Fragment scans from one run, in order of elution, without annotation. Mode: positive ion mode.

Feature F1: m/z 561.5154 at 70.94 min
-----
307.2471/100
289.2990/40
149.1188/20
205.1440/18
135.0817/16
191.1581/16
305.3527/15
163.1172/15
177.2085/13
263.1714/12
319.3242/11
245.2664/11
121.0763/9
281.2112/9
-----

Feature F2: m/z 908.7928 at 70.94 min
-----
315.2638/100
184.0706/82
577.5104/33
203.1763/29
653.5411/28
627.5248/23
95.0843/21
313.2698/19
297.2536/19
371.2899/18
109.0998/16
339.2843/16
217.1917/16
121.0996/15
-----

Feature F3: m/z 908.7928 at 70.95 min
-----
891.8571/100
653.5901/87
577.5209/75
627.6740/63
625.5079/38
315.2269/27
892.8413/19
371.2735/18
629.7688/10
605.6009/9
655.5316/8
579.5450/8
297.2393/7
626.6412/7
-----

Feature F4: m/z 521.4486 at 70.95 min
-----
521.4474/100
95.0842/98
109.0997/66
121.0994/45
135.1148/36
97.0998/35
123.1151/32
111.1152/17
137.1306/17
149.1302/16
183.1716/13
107.0841/12
237.2182/11
93.0686/11
-----

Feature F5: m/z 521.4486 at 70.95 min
-----
265.2095/100
239.2227/65
211.2589/62
285.2363/58
209.1592/56
137.1415/52
135.0757/41
191.2405/36
121.0853/33
303.3337/31
219.1812/30
293.2049/28
111.1105/22
313.3061/19
-----

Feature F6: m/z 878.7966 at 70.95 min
-----
184.0704/100
95.0843/29
109.0997/23
97.0999/17
578.5139/15
579.5167/15
121.0994/12
146.9798/10
135.1147/10
123.1154/7
111.1153/7
605.5333/6
96.0875/6
265.2487/6
-----

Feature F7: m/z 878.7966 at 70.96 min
-----
579.5625/100
578.5833/91
566.6361/56
605.6353/46
604.6029/36
538.6757/34
861.8948/33
577.6047/32
565.6472/24
537.6052/22
819.7059/14
603.6355/8
580.4049/6
550.5581/5
-----

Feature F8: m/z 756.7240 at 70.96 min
-----
738.7478/100
697.5138/51
737.8511/48
739.8751/37
184.0984/35
390.4006/33
696.6442/28
483.4937/27
364.3705/23
698.5720/22
711.1899/19
420.2267/19
393.2041/15
418.4152/15
-----

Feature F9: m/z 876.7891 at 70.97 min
-----
577.5101/100
603.5252/44
265.2486/16
95.0843/13
109.0996/10
97.0998/6
135.1149/6
239.2334/5
123.1152/5
247.2382/5
121.0994/4
111.1153/3
149.1302/3
339.2841/3
-----

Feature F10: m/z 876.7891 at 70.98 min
-----
577.5529/100
603.5352/37
859.7928/15
549.5343/4
578.2544/3
605.5365/2
-----

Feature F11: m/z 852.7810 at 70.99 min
-----
579.5162/100
578.5145/80
552.4974/43
184.0706/42
553.5009/41
577.5085/21
95.0843/19
551.4953/16
109.0997/16
97.0999/11
239.2334/11
123.1150/8
240.2367/7
793.5985/7
-----

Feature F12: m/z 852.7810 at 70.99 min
-----
579.5640/100
578.5978/84
553.5438/60
552.5667/56
551.5878/24
577.6292/22
835.8224/22
607.5813/7
550.6323/5
606.6028/4
524.5632/4
525.5436/4
793.6082/3
580.5149/2
-----

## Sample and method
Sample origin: Homo sapiens
MS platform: LTQ Orbitrap Velos
Study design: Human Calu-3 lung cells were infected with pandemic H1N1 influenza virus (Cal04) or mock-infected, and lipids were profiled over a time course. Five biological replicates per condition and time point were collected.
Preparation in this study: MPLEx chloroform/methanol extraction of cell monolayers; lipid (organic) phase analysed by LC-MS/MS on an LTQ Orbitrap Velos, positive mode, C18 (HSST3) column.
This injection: extract: MPLEx chloroform/methanol, organic phase (lipids); strain: Calu-3; time: 24 h; material: cultured lung cells, lipid extract; method: lipidomics LC-MS/MS, positive mode, C18 column, LTQ Orbitrap Velos; treatment: pandemic H1N1 influenza virus (Cal04)
Data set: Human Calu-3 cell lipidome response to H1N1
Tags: omics, lipidomics, H7N9
